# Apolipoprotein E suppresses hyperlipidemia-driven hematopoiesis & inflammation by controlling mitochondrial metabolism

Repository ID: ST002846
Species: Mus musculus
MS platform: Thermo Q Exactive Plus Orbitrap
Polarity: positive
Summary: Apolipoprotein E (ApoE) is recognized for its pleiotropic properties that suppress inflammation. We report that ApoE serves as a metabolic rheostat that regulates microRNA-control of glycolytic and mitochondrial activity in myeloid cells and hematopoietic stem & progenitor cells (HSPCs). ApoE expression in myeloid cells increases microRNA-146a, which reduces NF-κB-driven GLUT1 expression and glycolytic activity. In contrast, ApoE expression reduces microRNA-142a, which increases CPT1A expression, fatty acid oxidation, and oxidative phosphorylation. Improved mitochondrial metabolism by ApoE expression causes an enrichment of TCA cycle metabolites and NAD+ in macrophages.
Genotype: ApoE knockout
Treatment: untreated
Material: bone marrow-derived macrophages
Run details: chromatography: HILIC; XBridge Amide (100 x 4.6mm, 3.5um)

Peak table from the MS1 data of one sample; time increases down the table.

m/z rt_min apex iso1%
297.061 13.11 4.9e4 -
319.043 13.11 4.3e4 -
192.231 13.11 3.7e4 -
356.076 13.11 3.7e4 -
289.975 13.11 3.6e4 -
207.972 13.13 3.4e5 -
142.021 13.13 2.5e5 -
450.018 13.13 2.4e5 13
223.946 13.13 1.7e5 -
161.993 13.13 1.6e5 -
227.017 13.13 1.5e5 -
590.089 13.13 1.3e5 -
342.983 13.13 1.3e5 -
145.097 13.13 1.1e5 -
397.102 13.13 9.3e4 -
265.043 13.13 8.8e4 -
283.967 13.13 8.4e4 -
353.062 13.13 7.1e4 -
267.993 13.13 5.6e4 -
490.011 13.13 4.5e4 -
305.949 13.13 4.5e4 -
124.937 13.13 3.9e4 -
245.999 13.13 3.4e4 -
305.027 13.16 1.1e6 4
428.036 13.16 1.0e6 10
179.982 13.16 9.5e5 -
201.964 13.16 7.9e5 -
424.064 13.16 2.4e5 -
446.046 13.16 1.7e5 -
348.991 13.16 1.6e5 -
281.021 13.16 1.3e5 -
143.024 13.16 1.2e5 -
321.001 13.16 1.0e5 -
468.028 13.16 9.8e4 -
569.055 13.16 9.4e4 -
214.047 13.16 8.5e4 -
364.965 13.16 8.3e4 -
472.000 13.16 5.5e4 -
261.977 13.16 5.4e4 -
465.992 13.16 4.5e4 -
444.031 13.16 3.9e4 -
327.009 13.19 4.1e5 -
142.031 13.19 2.0e5 -
181.980 13.19 6.3e4 -
591.037 13.19 5.8e4 -
203.962 13.19 5.5e4 -
166.013 13.19 5.2e4 -
262.026 13.19 5.2e4 -
303.003 13.19 4.7e4 -
220.004 13.19 4.4e4 -
142.089 13.19 4.3e4 -
164.001 13.19 4.1e4 -
142.045 13.19 4.1e4 -
587.064 13.19 3.8e4 -
142.015 13.19 3.5e4 -
192.050 13.22 2.9e5 -
142.022 13.22 2.1e5 -
217.938 13.22 8.0e4 -
400.145 13.22 5.3e4 -
142.036 13.22 4.7e4 -
337.171 13.28 1.2e5 -
398.129 13.28 6.0e4 -
277.103 13.31 1.3e5 -
243.949 13.31 8.1e4 -
259.923 13.33 5.0e4 -
165.014 13.36 7.4e4 -
164.074 13.36 4.4e4 -
320.108 13.36 4.3e4 -
433.121 13.39 3.5e4 -
198.027 13.42 2.0e5 -
133.134 13.42 1.1e5 -
220.009 13.42 4.7e4 -
219.134 13.45 1.6e5 -
285.069 13.45 1.1e5 -
340.081 13.45 8.6e4 -
84.057 13.45 5.7e4 -
263.087 13.48 5.1e5 10
217.105 13.48 2.1e5 -
223.075 13.48 5.6e4 -
171.186 13.48 4.5e4 -
204.147 13.48 3.8e4 -
307.051 13.48 3.5e4 -
303.047 13.48 3.5e4 -
338.065 13.51 4.6e4 -
198.173 13.54 5.8e4 -
225.133 13.54 3.6e4 -
326.061 13.57 1.7e5 -
258.980 13.57 4.7e4 -
348.043 13.57 4.1e4 -
249.072 13.60 1.1e6 9
304.079 13.60 7.7e5 9
186.016 13.60 1.3e5 -
271.054 13.60 1.2e5 -
252.972 13.60 1.2e5 -
316.051 13.60 1.1e5 -
331.007 13.60 6.4e4 -
297.007 13.60 6.3e4 -
293.036 13.60 5.9e4 -
205.118 13.60 5.5e4 -
223.008 13.60 5.4e4 -
438.208 13.60 4.3e4 -
289.981 13.60 4.1e4 -
342.035 13.60 4.0e4 -
287.026 13.60 3.5e4 -
118.086 13.63 1.1e6 -
298.137 13.63 3.3e5 14
236.998 13.63 2.6e5 -
399.144 13.63 1.3e5 -
338.076 13.63 1.3e5 -
291.130 13.63 9.7e4 -
314.111 13.63 6.4e4 -
320.119 13.63 5.5e4 -
275.025 13.63 4.6e4 -
105.046 13.63 4.5e4 -
351.062 13.63 4.4e4 -
199.144 13.63 4.2e4 -
262.140 13.63 4.0e4 -
286.068 13.63 3.7e4 -
274.954 13.63 3.7e4 -
295.150 13.66 4.3e4 -
422.036 13.74 1.2e5 -
532.187 13.74 7.1e4 -
426.990 13.74 3.8e4 -
418.157 13.77 4.1e4 -
184.064 13.80 1.3e5 -
612.126 13.80 9.9e4 -
184.062 13.80 5.7e4 -
184.065 13.86 2.1e5 -
288.058 13.86 1.8e5 -
304.032 13.86 7.0e4 -
184.084 13.86 6.9e4 -
282.041 13.86 4.3e4 -
326.014 13.86 4.1e4 -
125.000 13.86 4.0e4 -
242.955 13.86 3.8e4 -
262.051 13.86 3.7e4 -
228.037 13.89 2.9e5 -
367.139 13.89 1.9e5 -
325.092 13.89 1.8e5 -
347.074 13.89 1.4e5 -
244.011 13.89 1.3e5 -
264.014 13.89 1.2e5 -
185.071 13.89 8.4e4 -
284.032 13.89 6.7e4 -
389.121 13.89 6.6e4 -
310.040 13.89 6.1e4 -
323.068 13.89 5.8e4 -
200.997 13.89 4.8e4 -
369.056 13.89 4.5e4 -
449.287 13.89 3.5e4 -
364.044 13.89 3.5e4 -
606.084 13.95 7.3e4 -
285.996 13.95 3.5e4 -
266.011 13.95 3.5e4 -
279.988 13.97 5.1e4 -
290.146 14.03 1.0e5 -
278.064 14.03 4.5e4 -
101.071 14.12 1.0e6 -
433.121 14.12 4.1e4 -
599.186 14.15 1.1e5 28
149.128 14.21 6.1e5 6
262.140 14.21 1.3e5 -
449.077 14.26 7.4e5 16
465.052 14.26 2.2e5 -
471.059 14.26 1.5e5 -
483.015 14.26 9.6e4 -
360.127 14.26 3.7e4 -
603.023 14.26 3.6e4 -
598.067 14.29 1.3e5 -
487.034 14.29 9.1e4 -
485.010 14.29 4.5e4 -
64.018 14.29 4.3e4 -
568.113 14.29 4.2e4 -
493.042 14.29 3.9e4 -
232.191 14.29 3.5e4 -
404.025 14.35 4.3e4 -
114.893 14.35 4.3e4 -
98.919 14.41 9.1e4 -
375.224 14.41 6.6e4 -
319.161 14.41 3.6e4 -
153.090 14.47 3.6e4 -
352.161 14.50 4.0e4 -
189.135 14.53 3.8e5 -
205.155 14.53 1.2e5 -
83.063 14.53 5.6e4 -
263.032 14.53 4.0e4 -
206.027 14.56 2.2e5 -
175.108 14.56 1.5e5 -
484.276 14.56 7.7e4 -
444.031 14.56 7.6e4 -
508.019 14.56 4.1e4 -
573.948 14.56 3.7e4 -
508.033 14.56 3.6e4 -
260.044 14.56 3.5e4 -
242.642 14.58 1.5e5 25
551.969 14.58 1.4e5 -
589.009 14.58 5.9e4 -
196.004 14.58 5.3e4 -
226.073 14.58 4.1e4 -
589.148 14.58 3.7e4 -
226.085 14.58 3.5e4 -
101.071 14.61 1.0e6 -
529.986 14.61 9.2e5 11
525.030 14.61 6.1e5 16
545.959 14.61 3.1e5 11
570.998 14.61 3.0e5 30
175.126 14.61 2.4e5 -
199.999 14.61 1.4e5 -
567.940 14.61 1.0e5 -
558.159 14.61 9.1e4 -
586.976 14.61 8.8e4 -
589.992 14.61 8.6e4 -
546.999 14.61 7.0e4 -
214.647 14.61 5.8e4 -
259.060 14.61 3.8e4 -
208.025 14.61 3.7e4 -
551.951 14.61 3.7e4 -
70.065 14.64 1.4e5 -
180.978 14.64 1.1e5 -
207.078 14.64 6.4e4 -
175.092 14.64 6.2e4 -
200.997 14.64 4.3e4 -
649.021 14.64 4.2e4 -
218.186 14.64 4.1e4 -
425.044 14.64 4.0e4 -
200.043 14.64 3.8e4 -
186.043 14.64 3.7e4 -
133.097 14.67 1.1e6 5
744.081 14.67 3.2e5 26
166.054 14.67 8.5e4 -
261.194 14.67 8.2e4 -
766.061 14.67 4.3e4 -
268.163 14.67 4.0e4 -
196.952 14.67 3.9e4 -
682.113 14.70 1.4e5 -
260.186 14.70 9.1e4 -
314.113 14.70 6.1e4 -
282.179 14.70 4.9e4 -
308.116 14.70 3.9e4 -
294.155 14.70 3.7e4 -
213.075 14.73 3.9e5 -
175.127 14.73 3.5e5 -
219.083 14.73 1.5e5 -
235.057 14.73 9.6e4 -
175.104 14.73 6.0e4 -
589.923 14.73 3.6e4 -
257.109 14.76 4.6e4 -
640.044 14.76 3.9e4 -
228.105 14.76 3.4e4 -
357.249 14.78 9.4e5 18
117.074 14.78 5.6e4 -
190.156 14.84 5.0e4 -
556.137 14.87 1.1e5 -
189.156 14.87 9.3e4 -
175.136 14.87 4.8e4 -
191.139 14.87 3.7e4 -
175.128 14.90 3.8e5 -
130.097 14.90 2.0e5 -
175.131 14.90 1.5e5 -
175.203 14.90 6.2e4 -
175.034 14.90 5.5e4 -
175.134 14.90 5.4e4 -
176.116 14.93 8.7e5 5
68.127 14.93 3.7e5 -
68.127 14.93 2.0e5 -
158.092 14.93 2.0e5 -
654.107 14.93 1.1e5 -
189.153 14.93 7.9e4 -
179.128 14.93 7.6e4 -
130.081 14.93 6.8e4 -
147.169 14.93 5.7e4 -
129.102 14.95 9.0e5 5
651.114 14.95 3.7e5 27
147.108 14.95 3.3e5 -
148.110 14.95 3.2e5 -
147.105 14.95 1.4e5 -
337.171 14.95 1.0e5 -
158.165 14.95 8.8e4 -
84.057 14.95 7.1e4 -
365.157 14.95 5.0e4 -
147.178 14.95 4.8e4 -
185.129 14.95 4.3e4 -
396.198 14.95 4.2e4 -
132.077 14.95 3.8e4 -
370.208 14.95 3.6e4 -
260.161 14.95 3.5e4 -
374.362 14.95 3.4e4 -
137.107 14.95 3.4e4 -
389.239 14.95 3.3e4 -
635.140 14.98 1.1e6 24
84.081 14.98 4.7e5 7
375.098 14.98 3.1e5 17
175.109 14.98 3.0e5 -
657.123 14.98 1.7e5 28
402.098 14.98 1.5e5 -
307.083 14.98 1.4e5 -
759.263 14.98 1.2e5 -
669.078 14.98 1.1e5 -
613.199 14.98 9.5e4 -
252.144 14.98 7.0e4 -
671.074 14.98 5.1e4 -
473.135 14.98 4.8e4 -
170.093 14.98 3.7e4 -
344.316 14.98 3.7e4 -
369.249 15.01 3.4e5 24
147.107 15.01 2.9e5 -
673.096 15.01 1.2e5 -
147.121 15.01 9.1e4 -
446.135 15.01 8.5e4 -
130.081 15.01 6.6e4 -
288.132 15.01 5.4e4 -
679.103 15.01 5.0e4 -
162.126 15.01 4.8e4 -
695.076 15.01 4.3e4 -
233.078 15.01 4.3e4 -
147.103 15.04 6.2e4 -
129.139 15.04 5.7e4 -
123.055 15.07 8.9e5 -
144.102 15.07 7.5e5 6
229.103 15.07 1.0e5 -
207.051 15.07 1.0e5 -
245.081 15.07 8.6e4 -
286.107 15.07 7.9e4 -
337.899 15.07 7.4e4 -
354.925 15.07 6.2e4 -
119.118 15.07 5.2e4 -
147.133 15.07 4.7e4 -
147.093 15.07 3.5e4 -
191.077 15.09 2.9e5 -
147.118 15.09 1.4e5 -
169.095 15.09 5.6e4 -
64.017 15.09 4.2e4 -
192.231 15.09 3.4e4 -
183.110 15.12 7.5e4 -
219.083 15.12 3.7e4 -
199.084 15.12 3.4e4 -
185.990 15.15 6.3e4 -
147.122 15.15 4.8e4 -
130.082 15.18 4.7e4 -
147.077 15.21 8.1e4 -
775.210 15.27 1.9e5 29
631.080 15.27 4.0e4 -
502.002 15.29 6.7e5 9
506.958 15.29 1.4e5 -
484.976 15.29 1.3e5 -
522.932 15.32 5.9e4 -
118.086 15.38 1.1e6 -
331.147 15.41 7.3e4 -
309.165 15.44 6.3e5 22
118.086 15.50 1.1e6 -
201.964 15.61 5.5e4 -
175.144 15.67 1.1e6 8
358.368 15.67 4.4e4 -
483.992 15.76 1.8e5 -
505.974 15.76 4.0e4 -
206.152 16.03 2.1e5 26
523.998 16.06 1.5e5 12
310.187 16.32 4.4e4 -
118.086 16.47 1.0e6 -
230.186 16.47 3.5e4 -
262.978 16.59 3.6e4 -
118.086 16.65 1.1e6 -
325.160 16.68 2.7e5 13
434.892 16.88 5.5e4 -
118.086 17.47 1.0e6 -
346.072 17.62 6.4e4 -
828.087 17.65 1.7e5 83
827.920 17.65 1.2e5 145
710.076 17.65 8.8e4 -
709.932 17.65 8.5e4 -
709.788 17.65 7.4e4 -
827.752 17.65 6.1e4 -
710.362 17.65 4.6e4 -
118.086 17.91 9.8e5 -
118.086 18.18 1.0e6 -
74.096 18.32 8.1e5 -
118.086 18.53 1.0e6 -
74.096 18.56 9.3e5 -
118.086 18.70 1.1e6 -
